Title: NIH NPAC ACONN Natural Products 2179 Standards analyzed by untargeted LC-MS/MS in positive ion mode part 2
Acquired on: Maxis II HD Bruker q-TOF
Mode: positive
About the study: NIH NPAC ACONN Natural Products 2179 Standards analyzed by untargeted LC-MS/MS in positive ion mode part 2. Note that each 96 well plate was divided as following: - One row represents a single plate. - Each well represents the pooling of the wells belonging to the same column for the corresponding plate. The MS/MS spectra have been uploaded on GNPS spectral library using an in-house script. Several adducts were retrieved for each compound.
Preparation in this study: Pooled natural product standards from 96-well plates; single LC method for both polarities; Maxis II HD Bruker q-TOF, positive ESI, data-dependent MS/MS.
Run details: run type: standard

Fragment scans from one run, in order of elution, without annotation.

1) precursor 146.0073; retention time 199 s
{"peak_list": {"138.9325": 21, "137.1278": 26, "136.9179": 47, "126.9601": 26, "124.9918": 17, "122.9757": 12, "122.9382": 19, "118.9265": 22, "116.9631": 19, "116.9116": 21, "116.0050": 34, "108.9568": 19, "107.0025": 26, "104.0142": 33, "98.0910": 14, "96.0520": 16, "96.0015": 50, "95.0085": 100, "91.9466": 13, "90.9477": 17, "89.9785": 16, "88.8894": 13, "86.9904": 61, "86.0017": 20, "78.0123": 12, "77.9866": 13, "74.9381": 13, "70.9575": 17}}

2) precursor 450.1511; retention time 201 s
{"peak_list": {"450.1534": 16, "408.1413": 11, "390.1350": 4, "365.1214": 10, "364.1309": 4, "363.1389": 17, "362.1352": 100, "361.1416": 21, "360.1392": 4, "333.0936": 3, "332.0913": 5, "318.0711": 8, "317.0780": 4, "306.0732": 3, "288.0956": 7, "264.0240": 5, "246.0506": 3}}

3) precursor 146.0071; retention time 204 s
{"peak_list": {"137.9274": 7, "134.9146": 5, "125.0111": 19, "124.9670": 5, "123.9919": 6, "123.9480": 6, "120.9626": 9, "118.9220": 6, "118.9037": 5, "108.0135": 7, "107.9143": 6, "105.0046": 6, "104.0149": 100, "103.9901": 12, "96.9986": 7, "95.9986": 6, "95.0097": 32, "90.9472": 11, "88.9175": 10, "86.9877": 28, "86.0040": 35, "85.9760": 8, "79.0177": 11, "78.9888": 6, "77.9891": 8, "76.9971": 5, "72.9365": 11, "70.9585": 11}}

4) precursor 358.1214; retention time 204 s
{"peak_list": {"290.1136": 8, "289.1126": 100, "273.1040": 7, "273.0694": 7, "268.1146": 7, "267.1175": 21, "259.1031": 12, "246.1101": 7, "241.0752": 8, "237.1024": 9, "225.0728": 7, "221.1007": 6, "175.1497": 7, "171.0022": 14, "169.0526": 7, "167.0070": 8, "161.0190": 10, "159.1167": 10, "152.9893": 40, "152.0177": 8, "145.1010": 10, "134.9784": 30, "133.1032": 7, "107.0866": 7, "105.0699": 26, "91.0541": 7, "88.9913": 6, "79.0214": 10}}

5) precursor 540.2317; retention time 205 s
{"peak_list": {"517.2202": 7, "501.2258": 9, "499.2005": 9, "471.7236": 5, "471.2234": 12, "463.2247": 5, "463.1964": 4, "462.7205": 53, "462.4745": 6, "462.2169": 100, "462.1586": 9, "459.2162": 7, "446.2041": 18, "441.2176": 6, "432.2079": 10, "418.2058": 5, "332.1312": 11, "303.2058": 4, "289.1124": 9, "271.1660": 5, "229.0887": 5, "215.1826": 5, "211.0470": 5, "199.1636": 5, "175.1490": 10, "152.0066": 5, "119.0864": 6, "105.0712": 15}}

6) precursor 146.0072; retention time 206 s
{"peak_list": {"136.9143": 6, "134.9187": 14, "133.9120": 7, "125.0089": 6, "124.9907": 7, "123.9951": 8, "116.0064": 29, "108.9559": 10, "107.9548": 9, "106.9777": 10, "105.0126": 6, "104.0134": 35, "99.0025": 14, "97.0051": 22, "96.0003": 29, "95.0094": 100, "90.9476": 9, "90.0006": 8, "88.9678": 27, "87.9915": 7, "86.9934": 63, "86.9663": 6, "86.0053": 39, "79.0152": 12, "77.9871": 28, "76.9926": 7, "72.9367": 11, "71.9287": 18}}

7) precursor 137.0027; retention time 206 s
{"peak_list": {"125.0093": 6, "118.0001": 3, "116.0076": 33, "108.9979": 3, "108.0120": 9, "104.0132": 26, "102.9518": 4, "100.9820": 4, "99.0047": 7, "97.0076": 7, "95.9991": 100, "95.0105": 96, "94.9486": 3, "90.9460": 3, "87.9957": 9, "86.9935": 76, "86.0047": 35, "83.9870": 4, "77.9851": 31, "77.0005": 4, "72.9920": 6}}

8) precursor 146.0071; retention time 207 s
{"peak_list": {"135.9242": 4, "134.9200": 11, "131.9700": 5, "116.9102": 12, "116.0066": 18, "108.9806": 4, "108.9573": 6, "108.0148": 8, "105.9336": 4, "104.0139": 33, "101.9411": 8, "100.9440": 4, "99.0036": 4, "96.0002": 44, "95.0095": 100, "92.0491": 4, "90.9498": 4, "89.9146": 6, "88.9288": 7, "88.9111": 5, "87.9069": 4, "86.9910": 53, "78.9954": 7, "77.9899": 9, "74.9740": 9, "74.0113": 8, "72.9357": 18, "70.9594": 4}}

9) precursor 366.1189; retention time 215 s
{"peak_list": {"297.1121": 53, "281.0957": 55, "270.0041": 25, "265.0168": 23, "259.0972": 25, "258.0979": 27, "253.0376": 21, "247.0822": 24, "245.0388": 24, "237.0414": 28, "233.0221": 25, "221.0265": 25, "216.1022": 27, "196.0074": 27, "180.0408": 21, "175.1442": 37, "173.1341": 22, "171.0015": 35, "170.1100": 26, "155.0328": 20, "152.9899": 42, "134.9794": 32, "131.0835": 29, "121.0999": 23, "119.0851": 61, "105.0703": 44, "88.9910": 22, "79.0220": 100}}

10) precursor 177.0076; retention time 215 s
{"peak_list": {"147.0093": 9, "146.0084": 5, "126.0078": 8, "125.0116": 20, "118.9956": 4, "118.0010": 14, "117.0045": 15, "116.0067": 27, "108.9959": 7, "106.9998": 3, "105.0129": 15, "104.0146": 51, "98.0011": 5, "97.0014": 5, "96.0064": 35, "95.0089": 100, "91.0541": 6, "87.9958": 4, "86.9958": 25, "86.0033": 30, "77.9889": 4, "76.9983": 6}}

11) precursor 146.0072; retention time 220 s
{"peak_list": {"135.9207": 7, "134.9224": 7, "126.9652": 6, "125.0102": 8, "118.9228": 6, "116.9960": 11, "116.9074": 13, "116.0050": 8, "107.9826": 7, "105.9166": 7, "104.0156": 23, "102.9576": 7, "100.0790": 7, "95.9993": 30, "95.0098": 100, "90.9481": 12, "90.0028": 9, "89.9145": 8, "89.9030": 8, "88.9705": 7, "87.9977": 8, "87.0792": 10, "86.9918": 29, "86.0043": 31, "78.0281": 10, "74.9770": 8, "72.9362": 8, "71.9313": 7}}

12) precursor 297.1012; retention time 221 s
{"peak_list": {"252.1161": 11, "236.9840": 100, "235.9514": 14, "223.0656": 10, "218.9721": 10, "215.1056": 10, "213.0884": 10, "203.1842": 9, "196.9614": 10, "194.9927": 31, "192.9561": 9, "188.9656": 10, "183.1233": 18, "176.9849": 62, "165.0731": 10, "163.9615": 11, "156.9951": 12, "156.9751": 12, "152.9858": 20, "143.0879": 13, "143.0143": 25, "135.9190": 14, "134.9774": 14, "133.0639": 13, "102.9551": 16, "101.9486": 10, "83.0839": 11, "79.0194": 17}}

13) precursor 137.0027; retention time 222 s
{"peak_list": {"126.0114": 3, "125.0122": 10, "118.9917": 3, "116.0069": 17, "109.9868": 5, "106.9989": 9, "104.9887": 7, "104.0150": 42, "100.9360": 3, "97.0018": 11, "95.9986": 80, "95.0097": 100, "87.9951": 9, "87.9279": 8, "86.9938": 74, "86.0036": 46, "78.9830": 5, "77.9877": 24, "70.9990": 7}}

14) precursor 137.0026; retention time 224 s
{"peak_list": {"125.0109": 7, "124.9861": 3, "116.0056": 17, "104.0139": 26, "99.9756": 5, "99.0050": 3, "97.0025": 10, "95.9988": 57, "95.0083": 100, "92.9240": 3, "88.9931": 3, "87.9218": 4, "87.0597": 4, "86.9927": 43, "86.0008": 19, "77.9882": 34, "76.9979": 6, "74.0125": 4}}

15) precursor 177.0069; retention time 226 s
{"peak_list": {"147.0053": 10, "146.0073": 7, "126.0100": 3, "125.0111": 7, "118.0019": 4, "117.0052": 17, "116.0074": 21, "108.9956": 9, "105.0114": 6, "104.0153": 51, "102.9516": 4, "99.9927": 3, "99.0063": 3, "97.9979": 6, "97.0014": 12, "96.0078": 24, "95.0090": 100, "91.0541": 7, "87.9984": 8, "87.0020": 15, "86.0023": 26, "82.9856": 4, "79.0186": 6, "77.9901": 8}}

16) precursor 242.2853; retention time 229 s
{"peak_list": {"242.2887": 100, "202.9854": 9, "202.8366": 5, "200.0089": 45, "198.9950": 9, "198.9254": 9, "184.9784": 7, "181.9989": 15, "180.9857": 13, "166.9731": 10, "158.9985": 7, "148.9617": 7, "138.9878": 7, "136.9739": 7, "132.0767": 9, "103.9798": 8, "84.9623": 20, "79.0199": 10}}

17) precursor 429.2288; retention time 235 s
{"peak_list": {"429.2280": 10, "397.2007": 31, "369.2029": 13, "356.1903": 10, "355.1882": 21, "351.1881": 8, "328.2055": 12, "327.1964": 66, "299.2063": 7, "291.1826": 8, "282.1973": 7, "253.1967": 8, "249.1214": 9, "209.0829": 61, "203.1046": 7, "185.1312": 9, "177.0536": 100, "173.1311": 7, "171.1212": 7, "163.0777": 16, "159.1181": 8, "153.0649": 8, "149.0608": 12, "133.0632": 7, "121.0612": 7, "119.0856": 11, "107.0492": 7, "95.0863": 12}}

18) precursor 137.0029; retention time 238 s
{"peak_list": {"125.0119": 5, "120.9845": 5, "116.0060": 5, "105.0072": 9, "104.0134": 9, "97.9936": 7, "97.0079": 11, "95.9988": 95, "95.0084": 100, "93.9987": 6, "86.9910": 62, "86.0025": 22, "77.9877": 6, "76.9988": 14, "76.8843": 6}}

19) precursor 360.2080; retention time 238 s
{"peak_list": {"224.1259": 11, "223.1235": 100, "211.1230": 10, "208.0989": 11, "118.0657": 21, "107.0701": 5, "106.0656": 44, "91.0532": 12}}

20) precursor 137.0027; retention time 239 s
{"peak_list": {"119.9193": 5, "107.9942": 12, "104.9613": 7, "104.0163": 16, "102.9531": 4, "99.8578": 9, "99.0050": 12, "95.9991": 100, "95.9654": 13, "95.0098": 43, "92.9865": 7, "88.9866": 5, "87.9971": 10, "86.9943": 51, "86.0036": 15, "76.9989": 8}}

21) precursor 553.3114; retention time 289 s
{"peak_list": {"476.3115": 5, "475.3028": 29, "420.2392": 10, "419.2359": 60, "364.1777": 12, "363.1731": 77, "308.1171": 10, "307.1101": 46, "299.0603": 8, "285.0030": 4, "283.0305": 5, "252.0487": 8, "251.0468": 100, "147.1163": 4, "79.0186": 7}}

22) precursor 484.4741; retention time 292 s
{"peak_list": {"484.4752": 100, "373.3532": 12, "372.3491": 63, "354.3361": 9, "311.3542": 3, "310.3431": 7, "300.3226": 7, "296.3350": 6, "294.3091": 2, "282.3171": 3, "228.1973": 12, "228.1672": 2, "120.0673": 5, "117.0761": 3, "116.0706": 74, "74.0571": 7}}

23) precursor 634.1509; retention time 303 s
{"peak_list": {"634.1547": 100, "632.0977": 1, "590.4138": 1, "561.2748": 1, "528.9538": 1, "467.3402": 1, "440.1372": 1, "375.1061": 1, "364.0107": 1, "358.0616": 1, "357.0613": 1, "348.9959": 1, "346.0160": 1, "337.0185": 1, "321.7198": 1, "301.0701": 1, "300.0572": 1, "287.0063": 2, "269.9779": 1, "228.0401": 1, "226.0520": 1, "224.0626": 1, "158.9649": 1, "148.0749": 1, "107.0868": 1, "95.8573": 1, "81.0717": 1, "73.0471": 1}}

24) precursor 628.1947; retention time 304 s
{"peak_list": {"445.1151": 11, "429.0898": 9, "372.1024": 12, "371.1053": 35, "360.0291": 6, "359.0288": 15, "356.0752": 21, "355.0702": 81, "303.0242": 7, "300.0646": 20, "299.0633": 100, "297.0837": 9, "286.0122": 14, "285.0111": 66, "283.0316": 10, "281.0530": 13, "268.9800": 9, "267.0002": 15, "227.0302": 7, "225.0436": 83, "224.0664": 12, "223.0641": 48, "207.0326": 6, "169.0538": 6, "167.0549": 18, "149.0457": 7, "91.0568": 34, "73.0460": 24}}

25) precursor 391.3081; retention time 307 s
{"peak_list": {"391.3087": 100, "384.8477": 1, "374.1914": 1, "373.2012": 1, "348.0529": 1, "331.3118": 1, "312.3194": 1, "239.1989": 1, "223.8970": 1, "223.0771": 1, "180.1856": 1, "149.0274": 1, "143.0907": 1, "141.1106": 1, "131.0877": 1, "117.0737": 2, "113.0811": 1, "113.0427": 1, "109.9347": 1, "107.0404": 1, "102.0431": 1, "99.0624": 1, "95.0145": 2, "85.0289": 1, "83.0866": 1, "83.0632": 2, "80.0208": 1, "79.0207": 11}}

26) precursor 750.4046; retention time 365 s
{"peak_list": {"712.3919": 3, "711.3839": 32, "710.3889": 33, "709.3843": 100, "695.3586": 4, "694.3497": 6, "693.3544": 14, "331.1398": 3, "147.1207": 3}}

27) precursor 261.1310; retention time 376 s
{"peak_list": {"261.1324": 100, "243.8826": 5, "233.8955": 5, "228.8977": 8, "221.1418": 5, "220.8865": 9, "214.9866": 6, "194.0114": 4, "192.8733": 7, "192.0834": 5, "176.0046": 5, "172.9619": 5, "161.1021": 8, "154.9484": 4, "153.0035": 7, "152.9526": 4, "147.0754": 7, "138.9559": 8, "133.0646": 10, "132.9573": 4, "123.0607": 4, "121.0621": 4, "118.9665": 7, "115.9650": 5, "110.0615": 5, "107.0515": 16, "95.9510": 8, "92.9478": 6}}

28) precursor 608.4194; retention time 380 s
{"peak_list": {"608.4256": 100, "593.6218": 1, "568.9904": 1, "561.2670": 1, "551.3554": 3, "473.9703": 1, "441.9595": 1, "440.2411": 1, "425.0615": 1, "372.0462": 2, "338.1960": 1, "320.8511": 1, "283.2594": 1, "263.0582": 1, "252.8780": 2, "247.0158": 1, "226.9519": 3, "204.9866": 2, "204.9189": 1, "186.0470": 1, "179.1217": 2, "158.9668": 1, "155.0712": 1, "135.0019": 1, "132.9888": 1, "116.9858": 2, "90.9790": 1, "80.9488": 1}}

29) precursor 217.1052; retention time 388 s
{"peak_list": {"217.1041": 100, "141.0779": 7, "121.9643": 11, "118.9657": 7, "116.9715": 5, "80.9457": 16}}

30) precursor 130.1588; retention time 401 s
{"peak_list": {"130.1615": 100, "116.9698": 5, "94.5017": 16}}

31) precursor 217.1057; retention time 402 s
{"peak_list": {"217.1075": 100, "158.9490": 9, "120.9276": 6, "118.9708": 7, "94.9026": 14, "90.9119": 4, "82.9446": 7, "80.9482": 16, "76.9333": 4}}

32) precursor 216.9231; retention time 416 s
{"peak_list": {"196.9098": 17, "148.9321": 87, "121.9670": 22, "103.0536": 42, "94.9001": 61, "90.9780": 31, "82.9403": 38, "80.9471": 100}}

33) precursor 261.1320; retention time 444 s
{"peak_list": {"261.1302": 100, "220.8824": 4, "206.1196": 3, "205.1298": 8, "194.0133": 5, "172.9554": 3, "170.9965": 16, "163.9845": 3, "162.9826": 2, "162.0973": 4, "156.8212": 3, "152.9536": 2, "145.0643": 4, "135.0827": 8, "121.0689": 3, "117.9804": 2, "92.9499": 6, "91.0538": 3, "84.0665": 6}}

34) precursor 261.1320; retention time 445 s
{"peak_list": {"261.1315": 100, "259.1588": 2, "245.1636": 6, "238.8812": 3, "220.8734": 6, "215.8946": 3, "210.8830": 3, "206.1160": 4, "180.9615": 5, "170.9931": 6, "166.9583": 4, "164.9380": 3, "162.9828": 4, "161.0971": 7, "159.0751": 4, "137.9541": 5, "131.0473": 4, "123.0404": 3, "115.9519": 3, "105.0324": 3, "93.0711": 3, "92.9506": 14, "92.9121": 5, "74.9376": 4}}

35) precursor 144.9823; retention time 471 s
{"peak_list": {"136.9231": 6, "133.9504": 5, "131.9621": 6, "128.9529": 22, "122.9297": 7, "121.9648": 100, "118.9680": 13, "116.9189": 8, "115.9768": 11, "112.9535": 9, "107.9684": 7, "98.9516": 15, "95.9530": 4, "93.9350": 8, "90.9476": 10, "88.9685": 8, "80.9923": 8}}

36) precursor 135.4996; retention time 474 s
{"peak_list": {"132.9401": 6, "130.9652": 4, "126.9705": 13, "118.9946": 9, "116.9116": 11, "116.0080": 10, "115.9839": 14, "108.9595": 37, "107.9783": 6, "106.9285": 8, "104.9322": 5, "104.0134": 40, "100.9436": 14, "99.9492": 4, "97.0056": 13, "95.9987": 68, "95.0090": 74, "90.9479": 100, "89.9315": 4, "88.9687": 6, "87.9052": 4, "86.9943": 21, "86.0061": 14, "78.0150": 7, "77.9882": 25, "72.9370": 37, "71.9402": 9, "70.0520": 8}}

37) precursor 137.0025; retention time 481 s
{"peak_list": {"125.0121": 10, "120.9615": 4, "120.9448": 4, "118.9917": 4, "118.9507": 3, "116.9945": 5, "116.0049": 30, "108.0082": 4, "106.9999": 5, "105.0041": 8, "104.0143": 69, "102.9541": 6, "99.0044": 5, "97.0038": 9, "95.9986": 76, "95.0100": 91, "87.9948": 6, "86.9932": 100, "86.0043": 47, "77.9874": 45, "76.9985": 7, "74.9778": 4}}

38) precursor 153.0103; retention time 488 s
{"peak_list": {"141.9881": 11, "141.0170": 31, "140.9803": 28, "138.9529": 7, "135.9263": 6, "132.0121": 4, "128.9500": 4, "123.9773": 7, "123.0095": 19, "122.9710": 7, "120.9418": 5, "118.0178": 8, "111.0271": 5, "110.0199": 15, "109.0105": 14, "108.9895": 10, "108.9569": 7, "105.9208": 6, "104.9957": 13, "101.0120": 15, "100.9430": 6, "97.0085": 100, "90.9782": 4, "90.9482": 30, "87.9056": 10, "79.0212": 16, "78.9971": 42, "72.9366": 7}}

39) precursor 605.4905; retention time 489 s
{"peak_list": {"576.4814": 7, "576.0037": 6, "575.4890": 20, "566.9681": 6, "566.4861": 8, "565.9721": 5, "546.4869": 12, "545.9948": 16, "545.4882": 100, "537.4805": 6, "536.4811": 9, "433.9648": 4, "433.9320": 4, "319.9333": 6, "265.9459": 5, "250.9139": 4, "247.9353": 10, "188.9698": 7, "175.9903": 4, "173.9532": 5, "172.9514": 7, "171.9587": 8, "170.9571": 91, "168.9643": 8, "155.9331": 15, "152.9476": 59, "150.9501": 11, "137.9234": 11}}

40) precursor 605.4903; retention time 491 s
{"peak_list": {"576.5043": 5, "575.9923": 7, "575.4894": 23, "566.9515": 4, "566.4892": 4, "565.9678": 6, "555.4837": 6, "546.4905": 12, "545.9928": 20, "545.4855": 100, "544.4927": 4, "543.5172": 4, "527.4774": 7, "411.9579": 4, "321.9286": 7, "319.9315": 4, "247.9296": 10, "188.9684": 21, "171.9576": 8, "170.9579": 74, "157.9341": 6, "155.9374": 17, "154.9455": 4, "152.9481": 45, "137.9256": 6, "124.9921": 4, "123.9955": 5, "95.0090": 4}}

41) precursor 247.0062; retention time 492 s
{"peak_list": {"204.9410": 4, "189.9193": 7, "187.9324": 5, "187.0030": 72, "186.9283": 45, "173.8903": 4, "171.9778": 4, "171.9054": 38, "168.9905": 24, "168.9174": 16, "161.0246": 4, "159.0070": 100, "157.0110": 3, "153.8933": 26, "152.9263": 4, "143.9838": 40, "143.0112": 40, "140.9971": 24, "134.9127": 4, "126.9289": 3, "125.9724": 9, "125.0037": 20, "109.9789": 3, "108.9159": 3, "99.0027": 6, "97.0053": 3, "90.9029": 7}}

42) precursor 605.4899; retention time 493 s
{"peak_list": {"575.9910": 4, "575.4861": 12, "566.4941": 7, "566.4671": 5, "565.9704": 11, "546.9618": 5, "546.4836": 9, "545.9957": 20, "545.9268": 5, "545.4922": 71, "544.4936": 5, "536.4831": 10, "321.9335": 7, "317.9433": 4, "250.9124": 4, "247.9325": 13, "229.9237": 4, "188.9703": 22, "173.9470": 11, "171.9577": 5, "170.9583": 100, "168.9623": 9, "155.9335": 22, "154.9454": 6, "152.9479": 54, "150.9520": 7, "137.9243": 15, "95.0103": 4}}

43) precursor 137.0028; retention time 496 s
{"peak_list": {"134.9431": 4, "124.9864": 4, "124.9586": 4, "120.9635": 4, "119.9820": 4, "116.9747": 4, "116.0059": 9, "106.9980": 3, "104.9577": 6, "104.0150": 47, "103.9507": 4, "99.0063": 10, "97.0072": 7, "96.0696": 4, "95.9981": 89, "95.0096": 100, "86.9931": 72, "86.0028": 32, "80.0128": 6, "77.9876": 36, "77.9103": 4, "76.9998": 5, "75.9972": 5, "73.9783": 7}}

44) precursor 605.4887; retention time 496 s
{"peak_list": {"576.0002": 7, "575.4857": 16, "566.4899": 13, "565.9614": 11, "546.9900": 10, "546.4905": 19, "545.9924": 19, "545.4883": 100, "544.4866": 6, "536.9966": 5, "536.4775": 6, "411.9460": 5, "321.9312": 10, "319.9380": 6, "265.9351": 4, "256.9676": 5, "250.9122": 5, "247.9313": 9, "246.9209": 5, "203.9585": 5, "188.9673": 19, "175.9902": 6, "170.9575": 73, "155.9346": 14, "153.9472": 6, "152.9479": 49, "150.9547": 5, "137.9219": 5}}

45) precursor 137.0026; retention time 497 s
{"peak_list": {"125.0156": 6, "116.0068": 11, "104.0147": 60, "102.9536": 7, "99.0052": 4, "96.9866": 4, "95.9991": 71, "95.0088": 100, "87.9999": 9, "87.9244": 4, "86.9925": 77, "86.0034": 33, "80.9846": 4, "80.0121": 7, "78.9853": 7, "77.9876": 18, "76.9967": 11, "76.9768": 3, "69.9903": 6}}

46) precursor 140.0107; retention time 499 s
{"peak_list": {"125.9738": 13, "124.9979": 22, "124.9644": 14, "120.9896": 7, "120.9566": 13, "117.0132": 6, "116.9633": 6, "115.0205": 9, "113.9944": 13, "110.0059": 11, "107.9687": 6, "107.0004": 9, "101.0047": 7, "99.0020": 66, "97.0084": 100, "92.9766": 13, "90.9888": 7, "88.9937": 31, "84.9476": 4, "80.0231": 8, "78.9937": 28, "70.9829": 10}}

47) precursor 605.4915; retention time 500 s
{"peak_list": {"575.9880": 5, "575.4925": 20, "566.9662": 6, "566.4885": 5, "565.9685": 8, "546.9938": 4, "545.9944": 20, "545.4890": 69, "544.5004": 4, "537.9115": 6, "536.4861": 6, "527.4805": 7, "321.9312": 6, "266.9297": 4, "247.9339": 5, "245.9398": 6, "188.9681": 15, "173.9438": 9, "172.9548": 4, "171.9594": 9, "170.9581": 100, "155.9353": 15, "154.9514": 4, "153.9542": 5, "152.9474": 45, "150.9492": 5, "137.9245": 7, "95.0105": 7}}

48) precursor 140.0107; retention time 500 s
{"peak_list": {"127.9569": 13, "125.9587": 14, "125.0034": 8, "124.9667": 30, "123.9949": 11, "122.9720": 6, "118.9968": 9, "110.0083": 9, "103.9821": 4, "99.0021": 100, "97.0072": 61, "89.0085": 16, "80.9932": 7, "79.0192": 13, "78.9956": 57}}

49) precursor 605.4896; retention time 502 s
{"peak_list": {"575.9917": 5, "575.4879": 17, "575.0037": 6, "566.7191": 4, "566.4880": 12, "565.9624": 9, "546.4937": 16, "545.9908": 22, "545.4878": 100, "543.9550": 4, "536.4827": 8, "536.3381": 4, "489.4823": 7, "453.9489": 5, "321.9284": 8, "247.9292": 15, "236.9633": 4, "188.9684": 13, "173.9433": 8, "172.9571": 4, "171.9613": 12, "170.9597": 79, "155.9343": 14, "153.0127": 4, "152.9491": 41, "150.9513": 9, "137.9247": 11, "95.0142": 5}}

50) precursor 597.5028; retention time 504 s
{"peak_list": {"566.9481": 14, "566.4944": 10, "565.9651": 9, "545.9540": 9, "537.5147": 28, "530.0013": 6, "529.4843": 13, "529.0011": 14, "528.4968": 100, "519.4855": 28, "508.0116": 9, "507.5153": 10, "498.5039": 15, "451.5033": 12, "442.4912": 7, "434.9432": 9, "434.4923": 6, "433.9449": 9, "433.8622": 7, "395.4886": 30, "247.9348": 10, "244.9296": 6, "172.9956": 7, "170.9559": 13, "154.9823": 9, "152.9488": 9, "136.9764": 10, "95.0090": 13}}

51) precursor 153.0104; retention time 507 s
{"peak_list": {"143.9673": 4, "141.9880": 5, "141.9665": 5, "141.0170": 34, "140.9816": 46, "139.0011": 20, "138.9498": 9, "135.9276": 4, "132.9404": 5, "123.0073": 12, "118.0178": 4, "114.0019": 4, "110.0208": 9, "109.0109": 19, "108.9910": 16, "108.9568": 9, "107.0144": 6, "104.9953": 19, "104.9655": 5, "101.0153": 28, "97.0084": 100, "90.9483": 10, "89.9428": 6, "88.9931": 8, "88.9664": 10, "79.0189": 14, "78.9997": 29, "72.9355": 5}}

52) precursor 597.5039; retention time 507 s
{"peak_list": {"566.9628": 4, "565.9769": 6, "545.9290": 3, "545.4944": 3, "538.0056": 4, "537.5056": 8, "529.4968": 5, "529.0007": 17, "528.6104": 3, "528.4995": 100, "528.4286": 4, "519.6917": 4, "519.4944": 19, "519.4335": 4, "519.2952": 5, "507.4919": 13, "498.4980": 8, "451.4855": 5, "433.9501": 3, "405.0182": 6, "395.4844": 5, "347.8296": 3, "339.9455": 4, "321.9266": 4, "268.9307": 5, "170.9557": 4, "154.9532": 4, "95.0111": 5}}

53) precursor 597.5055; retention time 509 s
{"peak_list": {"586.9311": 4, "566.9523": 6, "565.9764": 5, "546.5072": 4, "545.9642": 6, "545.4813": 8, "538.0076": 4, "537.4988": 14, "530.0132": 5, "529.4928": 21, "528.9995": 29, "528.5008": 100, "519.9587": 7, "519.4924": 20, "498.4924": 10, "451.4938": 8, "442.4874": 5, "395.4826": 10, "341.9396": 6, "317.9397": 3, "299.9233": 4, "247.9369": 8, "235.8692": 5, "172.9982": 18, "154.9866": 9, "152.9476": 3, "150.9527": 3, "136.9714": 5}}

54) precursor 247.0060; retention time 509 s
{"peak_list": {"189.9130": 8, "187.0028": 56, "186.9281": 31, "171.9046": 18, "170.9023": 4, "168.9922": 18, "168.9197": 14, "161.0057": 3, "159.0084": 100, "153.8958": 11, "149.9400": 3, "143.9830": 26, "143.0130": 37, "142.9743": 3, "142.0037": 3, "140.9974": 20, "125.9699": 4, "125.0020": 18, "99.0025": 4, "90.9055": 8, "79.0214": 3}}
